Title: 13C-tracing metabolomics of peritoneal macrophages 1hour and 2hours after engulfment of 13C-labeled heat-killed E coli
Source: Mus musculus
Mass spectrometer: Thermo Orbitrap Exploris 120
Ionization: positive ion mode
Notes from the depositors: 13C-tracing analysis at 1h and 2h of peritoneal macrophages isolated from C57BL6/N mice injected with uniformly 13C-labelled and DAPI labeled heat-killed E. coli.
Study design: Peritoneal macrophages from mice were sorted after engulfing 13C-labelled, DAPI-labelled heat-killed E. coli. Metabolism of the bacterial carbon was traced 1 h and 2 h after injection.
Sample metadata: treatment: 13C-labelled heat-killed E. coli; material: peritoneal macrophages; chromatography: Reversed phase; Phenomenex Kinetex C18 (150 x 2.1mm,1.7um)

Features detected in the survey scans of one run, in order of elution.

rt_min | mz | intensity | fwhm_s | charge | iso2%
3.75 | 263.909 | 2.3e5 | 2 | - | -
3.75 | 206.014 | 2.3e5 | 4 | - | -
3.75 | 134.032 | 2.2e5 | 2 | - | -
3.75 | 134.530 | 2.2e5 | 3 | - | -
3.75 | 128.019 | 2.0e5 | 2 | - | -
3.75 | 152.047 | 1.9e5 | 2 | - | -
3.75 | 480.721 | 1.7e5 | 3 | - | -
3.75 | 290.887 | 1.7e5 | 2 | - | -
3.75 | 164.991 | 1.6e5 | 2 | - | -
3.76 | 174.999 | 5.1e5 | 3 | - | -
3.76 | 117.530 | 5.0e5 | 3 | - | -
3.76 | 70.013 | 4.4e5 | 3 | - | -
3.76 | 234.460 | 4.3e5 | 3 | - | -
3.76 | 264.873 | 4.1e5 | 1 | - | -
3.76 | 272.914 | 4.0e5 | 5 | - | -
3.76 | 417.847 | 4.0e5 | 2 | - | -
3.76 | 197.001 | 3.8e5 | 10 | - | -
3.76 | 72.937 | 3.7e5 | 2 | - | -
3.76 | 91.028 | 3.0e5 | 2 | - | -
3.76 | 145.981 | 2.8e5 | 4 | - | -
3.76 | 160.970 | 2.5e5 | 5 | - | -
3.76 | 488.227 | 2.4e5 | 2 | - | -
3.76 | 210.016 | 2.4e5 | 3 | - | -
3.76 | 146.961 | 2.2e5 | 3 | - | -
3.76 | 326.937 | 2.1e5 | 4 | - | -
3.76 | 157.988 | 1.9e5 | 4 | - | -
3.76 | 214.947 | 1.8e5 | 3 | - | -
3.76 | 95.546 | 1.6e5 | 2 | - | -
3.76 | 137.964 | 1.5e5 | 1 | - | -
3.76 | 90.005 | 1.0e6 | 2 | - | -
3.76 | 142.959 | 8.2e5 | 5 | - | -
3.76 | 359.819 | 6.3e5 | 10 | - | -
3.76 | 157.974 | 6.2e5 | 5 | - | -
3.76 | 108.518 | 6.1e5 | 4 | - | -
3.76 | 168.976 | 3.6e5 | 5 | - | -
3.76 | 105.520 | 3.5e5 | 8 | - | -
3.76 | 364.798 | 3.2e5 | 3 | - | -
3.76 | 142.987 | 2.7e5 | 3 | - | -
3.76 | 153.959 | 2.7e5 | 3 | - | -
3.76 | 133.975 | 2.6e5 | 8 | - | -
3.76 | 206.018 | 2.2e5 | 5 | - | -
3.76 | 273.914 | 2.1e5 | 3 | - | -
3.77 | 184.001 | 1.4e6 | 2 | - | -
3.77 | 200.996 | 1.2e6 | 9 | - | -
3.77 | 178.991 | 1.2e6 | 4 | - | -
3.77 | 143.959 | 1.2e6 | 1 | - | -
3.77 | 114.967 | 8.0e5 | 11 | - | -
3.77 | 175.492 | 6.8e5 | 3 | - | -
3.77 | 107.020 | 6.6e5 | 2 | - | -
3.77 | 100.011 | 6.3e5 | 1 | - | -
3.77 | 197.037 | 5.9e5 | 4 | - | -
3.77 | 119.514 | 5.6e5 | 2 | - | -
3.77 | 313.929 | 5.1e5 | 4 | - | -
3.77 | 179.985 | 4.8e5 | 3 | - | -
3.77 | 154.475 | 4.8e5 | 1 | - | -
3.77 | 111.985 | 4.6e5 | 5 | - | -
3.77 | 101.012 | 4.2e5 | 2 | - | -
3.77 | 303.904 | 3.6e5 | 3 | - | -
3.77 | 191.001 | 3.4e5 | 4 | - | -
3.77 | 271.894 | 3.0e5 | 4 | - | -
3.77 | 123.049 | 3.0e5 | 4 | - | -
3.77 | 150.996 | 2.5e5 | 3 | - | -
3.77 | 92.005 | 2.3e5 | 4 | - | -
3.77 | 129.959 | 2.2e5 | 4 | - | -
3.77 | 213.946 | 6.3e5 | 4 | - | -
3.77 | 125.964 | 6.2e5 | 3 | - | -
3.77 | 181.996 | 5.9e5 | 3 | - | -
3.77 | 74.096 | 4.4e5 | 2 | - | -
3.77 | 196.994 | 4.2e5 | 3 | - | -
3.77 | 119.515 | 4.1e5 | 2 | - | -
3.77 | 409.725 | 4.0e5 | 4 | - | -
3.77 | 137.038 | 3.8e5 | 6 | - | -
3.77 | 129.525 | 3.4e5 | 1 | - | -
3.77 | 160.972 | 3.3e5 | 6 | - | -
3.77 | 193.504 | 3.3e5 | 3 | - | -
3.77 | 142.967 | 3.2e5 | 7 | - | -
3.77 | 131.033 | 2.7e5 | 7 | - | -
3.77 | 160.984 | 2.4e5 | 2 | - | -
3.78 | 108.023 | 8.8e5 | 4 | - | -
3.78 | 203.022 | 7.0e5 | 3 | - | -
3.78 | 125.530 | 6.5e5 | 4 | - | -
3.78 | 183.982 | 5.8e5 | 6 | - | -
3.78 | 137.987 | 5.2e5 | 7 | - | -
3.78 | 161.494 | 4.6e5 | 4 | - | -
3.78 | 129.979 | 4.0e5 | 3 | - | -
3.78 | 155.974 | 3.1e5 | 4 | - | -
3.78 | 142.978 | 2.7e5 | 3 | - | -
3.78 | 272.902 | 1.9e5 | 3 | - | -
3.78 | 149.940 | 1.8e5 | 3 | - | -
3.78 | 196.017 | 1.2e6 | 9 | - | -
3.78 | 149.988 | 6.8e5 | 4 | - | -
3.78 | 131.022 | 4.9e5 | 2 | - | -
3.78 | 155.987 | 4.7e5 | 6 | - | -
3.78 | 166.991 | 4.4e5 | 2 | - | -
3.78 | 177.981 | 4.1e5 | 5 | - | -
3.78 | 300.921 | 3.2e5 | 11 | - | -
3.78 | 193.006 | 2.8e5 | 3 | - | -
3.78 | 117.025 | 2.6e5 | 6 | - | -
3.79 | 505.749 | 3.8e5 | 4 | - | -
3.79 | 152.489 | 2.0e5 | 2 | - | -
3.79 | 357.823 | 1.9e5 | 2 | - | -
3.79 | 96.011 | 1.7e5 | 2 | - | -
3.79 | 182.980 | 5.6e5 | 6 | - | -
3.79 | 118.017 | 2.4e5 | 3 | - | -
3.79 | 119.517 | 2.3e5 | 4 | - | -
3.79 | 156.011 | 2.1e5 | 10 | - | -
3.79 | 117.026 | 2.1e5 | 2 | - | -
3.79 | 126.972 | 1.3e6 | 10 | - | -
3.79 | 310.162 | 3.6e5 | 2 | - | -
3.79 | 168.999 | 3.2e5 | 6 | - | -
3.79 | 164.994 | 2.7e5 | 1 | - | -
3.79 | 247.468 | 2.4e5 | 2 | - | -
3.79 | 499.993 | 1.9e5 | 1 | - | -
3.79 | 249.939 | 1.7e5 | 3 | - | -
3.80 | 119.029 | 7.0e5 | 3 | - | -
3.80 | 172.006 | 6.3e5 | 12 | - | -
3.80 | 110.026 | 5.1e5 | 3 | - | -
3.80 | 77.001 | 3.3e5 | 9 | - | -
3.80 | 120.037 | 2.1e5 | 2 | - | -
3.80 | 133.927 | 1.7e5 | 1 | - | -
3.80 | 99.011 | 1.3e6 | 10 | - | -
3.80 | 346.009 | 1.2e6 | 3 | - | -
3.80 | 481.982 | 1.1e6 | 3 | 1 | -
3.80 | 129.536 | 7.3e5 | 5 | - | -
3.80 | 486.961 | 5.8e5 | 3 | - | -
3.80 | 524.371 | 3.2e5 | 3 | - | -
3.81 | 318.887 | 1.1e6 | 8 | - | -
3.81 | 98.015 | 4.6e5 | 6 | - | -
3.81 | 131.930 | 4.1e5 | 4 | - | -
3.81 | 105.016 | 3.9e5 | 5 | - | -
3.81 | 213.983 | 3.9e5 | 9 | - | -
3.81 | 131.023 | 3.6e5 | 5 | - | -
3.81 | 122.964 | 3.5e5 | 8 | - | -
3.81 | 67.996 | 3.3e5 | 6 | - | -
3.81 | 215.980 | 1.9e5 | 3 | - | -
3.81 | 174.953 | 1.1e6 | 6 | - | -
3.81 | 329.919 | 5.2e5 | 3 | - | -
3.81 | 320.884 | 3.9e5 | 10 | - | -
3.81 | 199.975 | 3.1e5 | 1 | - | -
3.81 | 170.961 | 2.9e5 | 5 | - | -
3.81 | 102.509 | 2.5e5 | 3 | - | -
3.81 | 183.021 | 2.0e5 | 5 | - | -
3.81 | 91.028 | 1.7e5 | 5 | - | -
3.81 | 125.536 | 1.6e5 | 5 | - | -
3.82 | 355.876 | 1.9e5 | 2 | - | -
3.82 | 141.952 | 1.5e5 | 5 | - | -
3.82 | 84.081 | 8.2e5 | 8 | - | -
3.82 | 168.484 | 5.1e5 | 6 | - | -
3.82 | 89.011 | 4.6e5 | 6 | - | -
3.82 | 277.860 | 3.3e5 | 8 | - | -
3.82 | 69.994 | 2.9e5 | 6 | - | -
3.82 | 428.955 | 2.2e5 | 2 | - | -
3.82 | 127.972 | 2.1e5 | 2 | - | -
3.82 | 138.480 | 1.6e5 | 3 | - | -
3.83 | 396.903 | 5.2e5 | 8 | - | -
3.83 | 282.910 | 1.2e6 | 4 | - | -
3.83 | 158.003 | 8.1e5 | 22 | - | -
3.83 | 112.528 | 7.4e5 | 14 | - | -
3.83 | 295.871 | 2.7e5 | 4 | - | -
3.83 | 250.973 | 2.0e5 | 3 | - | -
3.83 | 143.959 | 4.2e5 | 3 | - | -
3.83 | 241.884 | 3.2e5 | 6 | - | -
3.83 | 354.932 | 1.7e5 | 2 | - | -
3.84 | 107.518 | 4.2e5 | 14 | - | -
3.85 | 119.029 | 6.4e5 | 2 | - | -
3.85 | 199.029 | 2.5e5 | 11 | - | -
3.85 | 174.021 | 2.3e5 | 8 | - | -
3.85 | 95.044 | 2.8e5 | 2 | - | -
3.85 | 101.011 | 2.6e5 | 4 | - | -
3.85 | 69.495 | 2.3e5 | 3 | - | -
3.85 | 145.954 | 1.8e5 | 8 | - | -
3.85 | 176.013 | 1.8e5 | 4 | - | -
3.86 | 182.981 | 3.8e5 | 1 | - | -
3.86 | 182.980 | 3.3e5 | 8 | - | -
3.86 | 247.943 | 2.5e5 | 11 | - | -
3.86 | 112.024 | 1.7e5 | 6 | - | -
3.86 | 259.894 | 3.5e5 | 8 | - | -
3.86 | 295.871 | 2.2e5 | 6 | - | -
3.86 | 161.494 | 2.0e5 | 4 | - | -
3.86 | 181.988 | 2.0e5 | 2 | - | -
3.87 | 110.542 | 2.4e5 | 1 | - | -
3.87 | 104.030 | 1.7e5 | 2 | - | -
3.87 | 154.986 | 3.1e5 | 4 | - | -
3.87 | 157.006 | 2.6e5 | 2 | - | -
3.87 | 313.929 | 2.4e5 | 3 | - | -
3.88 | 98.016 | 4.1e5 | 4 | - | -
3.88 | 110.030 | 1.6e5 | 9 | - | -
3.88 | 110.025 | 4.2e5 | 4 | - | -
3.88 | 96.961 | 2.6e5 | 8 | - | -
3.88 | 405.824 | 1.9e5 | 2 | - | -
3.88 | 332.911 | 1.4e5 | 3 | - | -
3.88 | 115.964 | 1.3e6 | 2 | - | -
3.88 | 123.040 | 2.0e5 | 2 | - | -
3.88 | 94.546 | 1.9e5 | 8 | - | -
3.88 | 133.530 | 1.6e5 | 3 | - | -
3.88 | 131.023 | 1.2e5 | 2 | - | -
3.89 | 133.033 | 2.7e5 | 3 | - | -
3.89 | 288.889 | 2.4e5 | 2 | - | -
3.89 | 119.025 | 1.9e5 | 5 | - | -
3.89 | 121.023 | 1.8e5 | 2 | - | -
3.89 | 464.723 | 1.7e5 | 6 | - | -
3.89 | 89.003 | 1.7e5 | 4 | - | -
3.89 | 290.913 | 1.5e5 | 2 | - | -
3.89 | 250.973 | 1.4e5 | 3 | - | -
3.89 | 96.011 | 1.1e5 | 2 | - | -
3.89 | 120.037 | 2.0e5 | 4 | - | -
3.89 | 505.749 | 1.5e5 | 3 | - | -
3.89 | 125.536 | 1.4e5 | 3 | - | -
3.90 | 154.986 | 2.3e5 | 7 | - | -
3.90 | 139.018 | 1.9e5 | 2 | - | -
3.90 | 132.975 | 1.7e5 | 4 | - | -
3.90 | 364.798 | 1.6e5 | 6 | - | -
3.90 | 132.976 | 1.1e5 | 7 | - | -
3.91 | 329.919 | 2.6e5 | 4 | - | -
3.91 | 170.961 | 1.5e5 | 10 | - | -
3.91 | 252.973 | 7.9e4 | 2 | - | -
3.91 | 87.004 | 1.4e6 | 18 | - | -
3.91 | 163.991 | 9.0e5 | 3 | - | -
3.91 | 131.035 | 4.9e5 | 3 | - | -
3.91 | 177.980 | 1.7e5 | 2 | - | -
3.91 | 127.972 | 1.3e5 | 4 | - | -
3.92 | 91.505 | 9.5e5 | 9 | - | -
3.92 | 78.500 | 2.2e5 | 2 | - | -
3.92 | 101.011 | 2.1e5 | 2 | - | -
3.92 | 355.876 | 1.7e5 | 4 | - | -
3.92 | 318.792 | 1.6e5 | 4 | - | -
3.92 | 369.352 | 1.5e5 | 2 | - | -
3.92 | 343.212 | 1.5e5 | 3 | - | -
3.92 | 264.873 | 1.3e5 | 5 | - | -
3.92 | 83.038 | 1.1e5 | 6 | - | -
3.92 | 288.889 | 1.6e5 | 3 | - | -
3.92 | 181.988 | 1.4e5 | 4 | - | -
3.92 | 174.957 | 1.3e5 | 4 | - | -
3.92 | 117.024 | 1.9e5 | 4 | - | -
3.92 | 113.519 | 1.8e5 | 2 | - | -
3.92 | 191.968 | 1.6e5 | 6 | - | -
3.93 | 69.495 | 1.0e5 | 2 | - | -
3.93 | 119.029 | 3.7e5 | 7 | - | -
3.93 | 114.961 | 1.3e5 | 6 | - | -
3.93 | 157.006 | 1.2e5 | 6 | - | -
3.93 | 307.900 | 1.1e5 | 3 | - | -
3.94 | 109.524 | 6.9e5 | 4 | - | -
3.94 | 203.463 | 2.1e5 | 5 | - | -
3.94 | 111.018 | 1.5e5 | 4 | - | -
3.94 | 135.970 | 1.4e5 | 3 | - | -
3.94 | 181.015 | 9.7e4 | 3 | - | -
3.94 | 105.520 | 2.2e5 | 4 | - | -
3.94 | 101.012 | 1.9e5 | 5 | - | -
3.94 | 148.472 | 9.3e4 | 5 | - | -
3.95 | 89.011 | 3.0e5 | 4 | - | -
3.95 | 154.994 | 2.2e5 | 2 | - | -
3.95 | 710.220 | 1.5e5 | 2 | - | -
3.95 | 119.957 | 1.4e5 | 7 | - | -
3.95 | 166.991 | 1.3e5 | 3 | - | -
3.95 | 131.023 | 9.2e4 | 4 | - | -
3.95 | 115.968 | 7.8e4 | 2 | - | -
3.95 | 215.980 | 6.4e4 | 2 | - | -
3.95 | 481.725 | 1.8e5 | 4 | - | -
3.95 | 157.988 | 1.3e5 | 10 | - | -
3.95 | 172.994 | 1.1e5 | 12 | - | -
3.95 | 143.963 | 1.0e5 | 2 | - | -
3.95 | 143.981 | 9.9e4 | 4 | - | -
3.95 | 78.500 | 9.3e4 | 2 | - | -
3.95 | 291.885 | 9.1e4 | 5 | - | -
3.95 | 336.803 | 8.0e4 | 4 | - | -
3.96 | 138.480 | 2.4e5 | 1 | - | -
3.96 | 250.972 | 1.2e5 | 4 | - | -
3.96 | 100.014 | 3.5e5 | 7 | - | -
3.96 | 143.959 | 2.7e5 | 1 | - | -
3.96 | 191.001 | 2.3e5 | 4 | - | -
3.96 | 363.790 | 1.6e5 | 4 | - | -
3.96 | 143.040 | 1.1e5 | 35 | - | -
3.96 | 86.006 | 1.1e5 | 2 | - | -
3.96 | 132.978 | 1.1e5 | 11 | - | -
3.96 | 160.984 | 1.0e5 | 8 | - | -
3.96 | 296.860 | 9.3e4 | 17 | - | -
3.96 | 150.014 | 8.1e4 | 4 | - | -
3.96 | 118.538 | 7.2e4 | 2 | - | -
3.97 | 404.816 | 3.4e5 | 12 | - | -
3.97 | 200.989 | 1.4e5 | 9 | - | -
3.97 | 278.897 | 1.0e5 | 11 | - | -
3.97 | 332.887 | 8.8e4 | 2 | - | -
3.97 | 248.902 | 8.2e4 | 12 | - | -
3.97 | 156.976 | 4.4e5 | 13 | - | -
3.97 | 306.892 | 2.4e5 | 10 | - | -
3.97 | 182.980 | 2.1e5 | 5 | - | -
3.97 | 133.975 | 1.5e5 | 3 | - | -
3.97 | 252.973 | 1.3e5 | 1 | - | -
3.97 | 78.500 | 1.2e5 | 5 | - | -
3.97 | 235.960 | 1.0e5 | 4 | - | -
3.97 | 157.994 | 9.3e4 | 8 | - | -
3.97 | 206.938 | 8.5e4 | 2 | - | -
3.97 | 472.804 | 6.9e4 | 2 | - | -
3.97 | 109.516 | 1.3e5 | 2 | - | -
3.97 | 185.984 | 1.1e5 | 2 | - | -
3.97 | 142.956 | 9.9e4 | 2 | - | -
3.97 | 141.955 | 8.2e4 | 2 | - | -
3.97 | 156.994 | 8.1e4 | 1 | - | -
3.97 | 141.952 | 6.6e4 | 4 | - | -
3.98 | 115.979 | 9.9e4 | 3 | - | -
3.98 | 402.821 | 9.8e4 | 9 | - | -
3.98 | 127.457 | 7.8e4 | 2 | - | -
3.98 | 305.894 | 7.0e4 | 8 | - | -
3.98 | 147.971 | 1.1e6 | 13 | - | -
3.98 | 197.993 | 2.9e5 | 14 | - | -
3.98 | 131.035 | 2.8e5 | 3 | - | -
3.98 | 211.438 | 1.9e5 | 5 | - | -
3.98 | 258.886 | 1.8e5 | 15 | - | -
3.98 | 104.031 | 1.5e5 | 3 | - | -
3.99 | 91.028 | 1.9e5 | 6 | - | -
3.99 | 136.463 | 1.2e5 | 4 | - | -
3.99 | 145.930 | 9.5e4 | 9 | - | -
3.99 | 128.971 | 9.5e4 | 11 | - | -
3.99 | 269.211 | 7.6e4 | 2 | - | -
3.99 | 145.468 | 6.4e4 | 5 | - | -
3.99 | 88.076 | 6.0e4 | 5 | - | -
3.99 | 299.913 | 5.9e5 | 16 | - | -
3.99 | 172.996 | 1.4e5 | 14 | - | -
3.99 | 134.477 | 1.4e5 | 2 | - | -
3.99 | 355.876 | 8.0e4 | 9 | - | -
4.00 | 109.524 | 5.3e5 | 3 | - | -
4.00 | 302.896 | 2.2e5 | 11 | - | -
4.00 | 190.004 | 1.6e5 | 16 | - | -
4.00 | 82.022 | 1.2e5 | 3 | - | -
4.00 | 145.035 | 1.1e5 | 5 | - | -
4.00 | 304.892 | 1.2e6 | 20 | - | -
4.00 | 170.469 | 2.2e5 | 2 | - | -
4.00 | 449.814 | 1.9e5 | 11 | - | -
4.00 | 111.549 | 1.2e5 | 2 | - | -
4.01 | 81.521 | 1.0e6 | 5 | - | -
4.01 | 149.956 | 4.2e5 | 8 | - | -
4.01 | 294.863 | 3.3e5 | 15 | - | -
4.01 | 146.973 | 2.2e5 | 6 | - | -
4.01 | 274.901 | 1.3e5 | 12 | - | -
4.01 | 69.994 | 1.2e5 | 4 | - | -
4.01 | 225.987 | 9.1e4 | 8 | - | -
4.01 | 161.494 | 8.2e4 | 4 | - | -
4.01 | 159.958 | 8.0e4 | 14 | - | -
4.01 | 163.940 | 7.0e4 | 3 | - | -
4.01 | 163.965 | 5.9e4 | 2 | - | -
4.01 | 202.009 | 5.4e4 | 3 | - | -
4.01 | 187.959 | 2.2e5 | 5 | - | -
4.01 | 154.475 | 1.6e5 | 8 | - | -
4.01 | 145.985 | 1.2e5 | 5 | - | -
4.01 | 133.927 | 7.2e4 | 8 | - | -
4.01 | 480.718 | 5.8e4 | 2 | - | -
4.01 | 115.968 | 5.6e4 | 2 | - | -
4.01 | 159.965 | 4.9e5 | 17 | 1 | -
4.01 | 184.961 | 2.8e5 | 14 | - | -
4.01 | 120.026 | 1.4e5 | 3 | - | -
4.01 | 194.458 | 1.0e5 | 8 | - | -
4.01 | 174.957 | 9.7e4 | 6 | - | -
4.01 | 318.792 | 9.0e4 | 2 | - | -
4.01 | 709.935 | 8.6e4 | 3 | - | -
4.01 | 301.888 | 7.6e4 | 7 | - | -
4.01 | 119.516 | 6.0e4 | 4 | - | -
4.02 | 146.961 | 3.1e5 | 18 | - | -
4.02 | 117.935 | 1.9e5 | 6 | - | -
4.02 | 275.889 | 1.8e5 | 11 | - | -
4.02 | 408.788 | 1.3e5 | 5 | - | -
4.02 | 76.039 | 1.2e5 | 9 | - | -
4.02 | 148.472 | 8.9e4 | 5 | - | -
4.02 | 332.886 | 8.9e4 | 2 | - | -
4.02 | 494.812 | 8.5e4 | 6 | - | -
4.02 | 109.516 | 8.4e4 | 4 | - | -
4.02 | 288.919 | 8.0e4 | 5 | - | -
4.02 | 78.999 | 1.5e5 | 6 | - | -
4.02 | 127.967 | 1.1e5 | 5 | - | -
4.02 | 172.991 | 1.1e5 | 8 | - | -
4.02 | 184.989 | 1.0e5 | 6 | - | -
4.02 | 220.444 | 8.5e4 | 6 | - | -
4.02 | 156.994 | 6.1e4 | 5 | - | -
4.03 | 180.990 | 1.1e6 | 12 | - | -
4.03 | 227.983 | 7.5e5 | 13 | - | -
4.03 | 155.003 | 2.4e5 | 11 | - | -
4.03 | 130.008 | 1.9e5 | 2 | - | -
4.03 | 133.975 | 1.5e5 | 6 | - | -
4.03 | 127.972 | 1.1e5 | 4 | - | -
4.03 | 329.160 | 9.4e4 | 2 | - | -
4.03 | 138.980 | 7.8e4 | 2 | - | -
4.03 | 120.037 | 7.7e4 | 1 | - | -
4.03 | 293.855 | 7.0e4 | 5 | - | -
4.03 | 173.958 | 6.9e4 | 8 | - | -
4.03 | 242.035 | 3.8e5 | 12 | - | -
4.03 | 100.014 | 2.8e5 | 3 | - | -
4.03 | 89.011 | 1.9e5 | 3 | - | -
4.03 | 288.893 | 1.0e5 | 5 | - | -
4.03 | 99.015 | 1.0e5 | 2 | - | -
4.03 | 126.956 | 9.5e4 | 11 | - | -
4.03 | 154.486 | 9.0e4 | 2 | - | -
4.03 | 215.024 | 8.6e4 | 10 | - | -
4.03 | 174.128 | 5.7e4 | 8 | - | -
4.04 | 114.972 | 2.1e5 | 15 | - | -
4.04 | 143.959 | 1.7e5 | 1 | - | -
4.04 | 217.003 | 1.5e5 | 11 | - | -
4.04 | 72.937 | 1.4e5 | 1 | - | -
4.04 | 318.907 | 1.2e5 | 11 | - | -
4.04 | 102.509 | 7.9e4 | 9 | - | -
4.04 | 187.983 | 5.2e4 | 3 | - | -
4.04 | 204.967 | 7.1e5 | 16 | - | -
